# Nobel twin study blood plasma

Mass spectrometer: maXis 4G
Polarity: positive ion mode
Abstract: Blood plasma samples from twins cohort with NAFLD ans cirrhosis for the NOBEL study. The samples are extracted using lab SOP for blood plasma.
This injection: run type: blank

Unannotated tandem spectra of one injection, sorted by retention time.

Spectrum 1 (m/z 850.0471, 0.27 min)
809.0363: 22;
808.9937: 30;
808.0017: 100;
790.0001: 9;
675.9852: 10;
655.9691: 9;
635.9701: 18;
584.9319: 8;
563.9684: 10;
527.9899: 8;
452.9077: 9;
275.9221: 9;
260.9140: 10;
175.9869: 12

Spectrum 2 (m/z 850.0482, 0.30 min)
850.0482: 24;
809.0086: 20;
808.0047: 100;
696.0181: 6;
676.9973: 7;
675.9813: 9;
559.4924: 6;
431.9489: 10;
297.9258: 10;
249.9018: 9;
248.9241: 6;
236.9661: 6;
228.9161: 9;
227.9296: 9

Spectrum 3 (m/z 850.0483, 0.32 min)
850.0480: 12;
809.0082: 17;
808.8705: 5;
807.9998: 100;
675.9657: 6;
572.8322: 5;
563.9714: 5;
543.9639: 10;
451.8966: 6;
266.9358: 5;
246.9216: 6;
212.9178: 7;
182.9680: 7;
111.9756: 6

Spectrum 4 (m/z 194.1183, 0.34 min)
194.1222: 100;
178.1009: 14;
170.9745: 41;
170.9440: 21;
164.9490: 15;
153.1286: 10;
152.9462: 13;
143.9478: 12;
135.0547: 13;
133.0981: 17;
130.9638: 12;
116.9731: 11;
97.0269: 15;
84.9574: 14

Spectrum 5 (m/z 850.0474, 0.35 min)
850.0460: 17;
810.0087: 7;
809.0073: 34;
808.0023: 100;
740.7725: 7;
675.9835: 12;
669.8605: 6;
643.5136: 6;
594.9286: 8;
317.9360: 6;
298.9376: 6;
245.9368: 10;
230.9257: 6;
149.9479: 5

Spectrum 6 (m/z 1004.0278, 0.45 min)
945.0220: 13;
944.9896: 10;
943.9906: 100;
943.9240: 9;
942.9113: 8;
922.0269: 14;
566.5634: 7;
526.2457: 9;
461.5008: 11;
382.1791: 8;
326.9614: 8;
321.9330: 8;
205.1067: 8;
205.0527: 7

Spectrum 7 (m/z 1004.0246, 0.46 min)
949.7937: 9;
943.9990: 100;
921.9933: 6;
905.9177: 13;
837.7889: 9;
831.4738: 9;
827.6245: 12;
771.0467: 9;
753.3375: 15;
726.6489: 8;
716.0163: 7;
677.9973: 10;
609.6938: 10;
483.5542: 15

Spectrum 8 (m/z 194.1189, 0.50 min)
194.1202: 100;
190.1406: 14;
173.1117: 12;
172.9881: 20;
170.9695: 30;
162.9032: 10;
158.9720: 20;
141.9674: 13;
138.0703: 11;
135.0448: 34;
134.9868: 9;
130.9657: 14;
116.9218: 11;
97.0640: 10

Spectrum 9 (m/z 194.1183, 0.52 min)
194.1166: 100;
181.1239: 11;
177.0557: 10;
172.9980: 23;
170.9730: 36;
168.9987: 11;
166.0964: 9;
152.9962: 10;
152.9482: 10;
126.9827: 13;
125.0032: 16;
118.9285: 12;
95.0900: 13;
84.9571: 11

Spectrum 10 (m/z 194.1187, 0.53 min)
194.1180: 100;
186.9975: 6;
177.1125: 9;
177.0516: 10;
173.0113: 6;
171.0477: 7;
170.9715: 21;
170.9343: 8;
167.1144: 7;
152.9648: 7;
143.9987: 5;
135.0491: 8;
122.0963: 6;
97.9924: 6

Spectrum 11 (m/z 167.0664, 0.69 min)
167.0659: 29;
162.0070: 32;
161.0109: 11;
149.0217: 12;
147.1297: 9;
141.0695: 12;
141.0530: 9;
139.0172: 14;
126.0541: 9;
125.9843: 13;
124.0833: 20;
102.9700: 10;
84.9590: 100;
79.0516: 11

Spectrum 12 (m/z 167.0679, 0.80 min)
167.0644: 40;
155.0662: 14;
148.9700: 8;
144.9962: 8;
143.9969: 32;
143.0032: 8;
142.9835: 12;
139.0282: 11;
138.1044: 14;
126.9912: 12;
125.9832: 23;
121.9727: 12;
102.9702: 8;
84.9594: 100
